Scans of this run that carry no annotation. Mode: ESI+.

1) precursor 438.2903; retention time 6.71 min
266.281 (100)
267.283 (27)
284.291 (18)
438.294 (9)
420.278 (7)
364.252 (6)
155.010 (6)
285.297 (5)
84.081 (4)
365.259 (3)
69.069 (2)

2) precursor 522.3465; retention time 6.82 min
184.070 (100)
104.106 (23)
522.346 (16)
124.998 (9)
86.096 (6)
185.073 (5)
504.338 (4)
339.283 (3)
105.110 (2)
505.337 (2)
166.061 (2)

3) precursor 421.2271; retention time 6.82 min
421.225 (100)
321.139 (57)
146.979 (36)
221.053 (30)
419.177 (9)
131.002 (5)
322.147 (4)
203.040 (4)
246.972 (3)
149.009 (3)
339.156 (2)
323.147 (2)

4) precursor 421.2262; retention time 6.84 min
421.227 (100)
419.176 (86)
321.139 (69)
146.979 (47)
221.053 (33)
203.039 (9)
149.010 (8)
322.145 (7)
131.000 (5)
141.085 (5)
222.055 (4)
339.158 (4)
228.968 (3)
100.988 (3)

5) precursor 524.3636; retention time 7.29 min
184.071 (100)
104.106 (23)
524.362 (19)
185.074 (8)
341.300 (4)
86.096 (4)
506.355 (4)
258.108 (3)
124.999 (3)

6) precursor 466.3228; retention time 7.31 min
294.312 (100)
295.317 (28)
312.322 (25)
466.323 (10)
155.007 (8)
392.285 (7)
449.313 (3)
313.330 (3)
448.300 (3)
296.318 (2)
97.098 (2)

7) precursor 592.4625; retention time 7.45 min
104.106 (100)
592.462 (75)
184.071 (61)
124.999 (14)
86.096 (6)
105.110 (6)

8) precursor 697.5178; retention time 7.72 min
514.453 (100)
638.447 (85)
697.513 (51)
515.456 (45)
639.449 (41)
184.071 (38)
553.530 (24)
146.981 (23)
552.530 (11)
337.273 (7)
474.467 (6)
554.532 (5)
226.946 (5)
516.468 (5)

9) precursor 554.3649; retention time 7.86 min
554.364 (100)
551.622 (7)
505.327 (6)
389.251 (6)
299.194 (4)
552.358 (4)
331.202 (4)
447.285 (3)

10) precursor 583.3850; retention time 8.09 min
583.386 (100)
447.290 (5)
505.326 (3)
205.123 (3)
387.232 (3)
581.593 (3)

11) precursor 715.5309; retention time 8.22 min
184.072 (100)
574.513 (38)
575.517 (16)
339.286 (9)
312.289 (8)
573.478 (5)
282.278 (4)
576.532 (3)
336.287 (3)
185.073 (2)

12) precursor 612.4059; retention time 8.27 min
612.408 (100)
425.397 (8)
389.248 (7)
505.325 (6)
555.370 (4)
80.950 (3)
313.197 (3)
184.074 (3)
173.019 (3)
595.449 (2)
426.390 (2)
104.105 (2)
563.396 (2)

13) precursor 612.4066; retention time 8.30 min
612.406 (100)
184.071 (8)
389.245 (7)
505.327 (6)
447.288 (6)
374.229 (5)
497.254 (4)
98.986 (4)
264.267 (3)
425.385 (3)

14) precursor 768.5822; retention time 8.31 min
184.072 (100)
709.508 (21)
768.579 (15)
146.981 (12)
710.510 (9)
563.532 (8)
185.075 (5)
564.539 (4)
86.097 (4)
125.001 (4)
585.511 (3)
310.306 (3)
711.510 (2)

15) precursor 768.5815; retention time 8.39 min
184.072 (100)
768.579 (19)
709.506 (19)
146.980 (14)
710.511 (8)
563.537 (8)
185.076 (5)
564.542 (3)
585.512 (3)
629.542 (3)
708.441 (3)
86.096 (3)
585.486 (3)
310.305 (2)

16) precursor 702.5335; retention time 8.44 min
184.072 (100)
561.482 (47)
339.286 (41)
566.545 (28)
562.490 (22)
340.289 (10)
564.527 (8)
563.490 (7)
364.258 (7)
640.463 (5)
516.468 (5)
146.979 (5)
185.076 (4)
95.085 (4)

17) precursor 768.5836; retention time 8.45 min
184.073 (100)
768.581 (19)
709.508 (16)
146.981 (10)
710.509 (9)
563.533 (7)
185.075 (5)
310.307 (4)
629.543 (3)
711.523 (3)
585.510 (3)
708.444 (3)
564.541 (3)
124.999 (2)

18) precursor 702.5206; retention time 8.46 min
184.072 (100)
561.482 (66)
339.286 (54)
566.546 (34)
562.486 (28)
340.288 (16)
640.460 (12)
516.471 (11)
364.259 (10)
564.535 (9)
185.075 (8)
699.527 (7)
563.488 (6)
146.981 (5)

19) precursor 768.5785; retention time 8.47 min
184.072 (100)
709.507 (26)
768.578 (19)
146.981 (15)
710.509 (11)
563.536 (8)
185.077 (5)
711.513 (4)
766.554 (3)
564.539 (3)
629.546 (3)
585.518 (3)
124.999 (2)
86.095 (2)

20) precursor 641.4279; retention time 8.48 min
641.426 (100)
505.327 (5)
563.369 (5)
389.249 (4)
447.286 (4)
448.292 (3)
264.265 (2)
115.074 (2)

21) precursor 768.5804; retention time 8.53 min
184.072 (100)
709.508 (15)
768.581 (10)
146.981 (8)
629.548 (7)
710.512 (7)
563.533 (4)
185.075 (3)
766.563 (3)
585.516 (3)
310.308 (3)
708.442 (2)
124.998 (2)

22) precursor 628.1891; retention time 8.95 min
355.067 (100)
223.062 (52)
299.059 (43)
285.007 (38)
356.068 (33)
225.042 (29)
357.066 (24)
281.050 (22)
359.026 (21)
266.997 (18)
371.098 (16)
73.047 (14)
341.016 (13)
224.064 (11)

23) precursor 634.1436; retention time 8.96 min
634.144 (100)
358.067 (22)
357.064 (16)
356.070 (16)
355.069 (12)
287.007 (11)
225.058 (9)
223.059 (9)
227.039 (8)
300.063 (7)
359.059 (7)
226.040 (7)
361.027 (7)
184.073 (7)

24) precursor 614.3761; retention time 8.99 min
264.266 (100)
138.054 (62)
265.270 (27)
168.065 (26)
520.501 (17)
204.086 (16)
186.076 (13)
282.277 (11)
252.271 (9)
144.064 (8)
521.507 (7)
139.056 (6)
366.134 (6)
126.054 (5)

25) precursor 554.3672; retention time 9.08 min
551.628 (100)
552.630 (26)
554.371 (20)
223.060 (5)
550.621 (5)
299.064 (4)
195.099 (4)
298.347 (3)
356.065 (3)

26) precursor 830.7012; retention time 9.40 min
650.640 (100)
668.650 (69)
651.642 (53)
184.072 (45)
300.288 (36)
282.278 (36)
669.652 (34)
318.298 (20)
264.266 (15)
632.630 (13)
368.385 (10)
652.643 (9)
670.653 (8)
633.636 (8)

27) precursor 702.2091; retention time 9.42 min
355.068 (100)
223.062 (42)
299.060 (42)
359.027 (38)
356.069 (35)
285.009 (31)
371.098 (24)
341.016 (23)
429.085 (22)
184.073 (20)
281.050 (19)
357.066 (18)
225.043 (17)
266.997 (15)

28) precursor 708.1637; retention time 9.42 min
708.164 (100)
184.074 (21)
357.066 (16)
358.068 (10)
356.067 (9)
355.068 (7)
164.007 (6)
301.057 (6)
223.062 (5)
361.024 (5)
299.061 (5)
360.027 (4)
285.012 (4)
373.099 (4)

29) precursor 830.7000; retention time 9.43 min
650.640 (100)
668.650 (64)
184.072 (45)
651.643 (44)
282.277 (35)
669.655 (33)
300.288 (32)
318.299 (19)
264.268 (18)
632.628 (16)
652.649 (11)
368.387 (10)
283.281 (7)
301.292 (6)

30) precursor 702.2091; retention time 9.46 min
184.073 (100)
355.068 (59)
359.026 (32)
299.061 (31)
223.063 (27)
357.065 (18)
356.070 (17)
371.101 (17)
281.050 (15)
285.008 (12)
224.064 (11)
429.086 (11)
225.039 (9)
360.032 (8)

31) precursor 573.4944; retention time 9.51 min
573.495 (100)
264.267 (18)
236.237 (16)
282.279 (6)
252.267 (5)
265.272 (4)
254.250 (3)
571.470 (2)
264.215 (2)

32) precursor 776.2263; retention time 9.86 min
355.068 (100)
184.073 (42)
299.061 (35)
356.069 (34)
371.099 (30)
223.063 (29)
359.028 (29)
285.009 (20)
357.066 (19)
429.086 (19)
281.050 (19)
341.016 (15)
360.027 (11)
430.086 (11)

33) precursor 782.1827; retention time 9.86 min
184.073 (100)
782.183 (41)
357.065 (11)
355.069 (6)
356.068 (6)
146.982 (4)
358.067 (4)
185.077 (4)
299.063 (4)
599.496 (4)
361.028 (4)
301.059 (3)
300.058 (3)
723.487 (3)

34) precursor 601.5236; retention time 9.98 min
601.525 (100)
599.515 (4)
557.493 (3)
262.250 (3)
599.452 (2)
249.108 (2)

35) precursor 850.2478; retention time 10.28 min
355.068 (100)
371.100 (34)
356.070 (32)
299.060 (27)
359.027 (26)
429.086 (23)
223.063 (20)
357.067 (19)
285.010 (14)
372.102 (14)
281.051 (12)
430.088 (10)
341.017 (10)
297.080 (9)

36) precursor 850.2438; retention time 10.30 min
355.069 (100)
356.069 (37)
299.062 (33)
371.099 (28)
357.067 (21)
429.086 (21)
359.028 (19)
430.089 (17)
223.063 (14)
341.016 (14)
281.052 (13)
445.117 (12)
373.099 (11)
848.693 (10)

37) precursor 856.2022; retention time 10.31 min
856.201 (100)
357.068 (29)
356.066 (25)
794.504 (24)
184.073 (22)
358.066 (19)
355.068 (18)
795.506 (15)
361.023 (13)
371.105 (11)
718.474 (11)
286.999 (10)
223.063 (10)
689.626 (9)

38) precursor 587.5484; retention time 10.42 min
587.544 (100)
80.948 (6)
585.482 (5)
585.531 (4)
90.974 (4)

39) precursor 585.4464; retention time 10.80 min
585.448 (100)
237.108 (21)
223.094 (18)
583.477 (16)
123.041 (16)
137.060 (15)
583.409 (14)
582.507 (14)
190.902 (13)
530.392 (13)

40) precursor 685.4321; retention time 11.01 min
685.432 (100)

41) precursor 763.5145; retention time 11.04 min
101.071 (100)
184.073 (22)
102.073 (8)
306.277 (5)
100.112 (3)
607.392 (3)
760.572 (3)
206.892 (3)
146.981 (3)
175.958 (3)
763.506 (3)

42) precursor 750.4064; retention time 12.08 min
709.379 (100)
711.381 (57)
710.383 (49)
712.379 (18)
713.389 (5)
693.351 (2)

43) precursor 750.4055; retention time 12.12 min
709.379 (100)
711.379 (50)
710.383 (48)
712.383 (21)
361.274 (8)
713.388 (4)
387.290 (4)
362.277 (3)
184.074 (3)
390.277 (2)

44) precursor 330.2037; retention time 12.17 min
165.114 (100)
124.087 (66)
148.087 (32)
207.123 (24)
230.142 (12)
166.098 (10)
83.060 (9)
189.114 (9)
107.062 (6)
231.122 (6)
125.070 (4)
149.090 (4)
208.126 (4)
91.057 (3)

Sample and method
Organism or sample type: Homo sapiens
Mass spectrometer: maXis
Study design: Saliva from ten healthy volunteers was collected at nine time points over a day, with some time points taken before and after tooth brushing. The study profiles saliva metabolite variation over time and with brushing.
Sample: material: saliva; time: time point 3; extract: methanol
Project: SEED - Saliva Metabolomics
Keywords: SEED, Saliva
MassIVE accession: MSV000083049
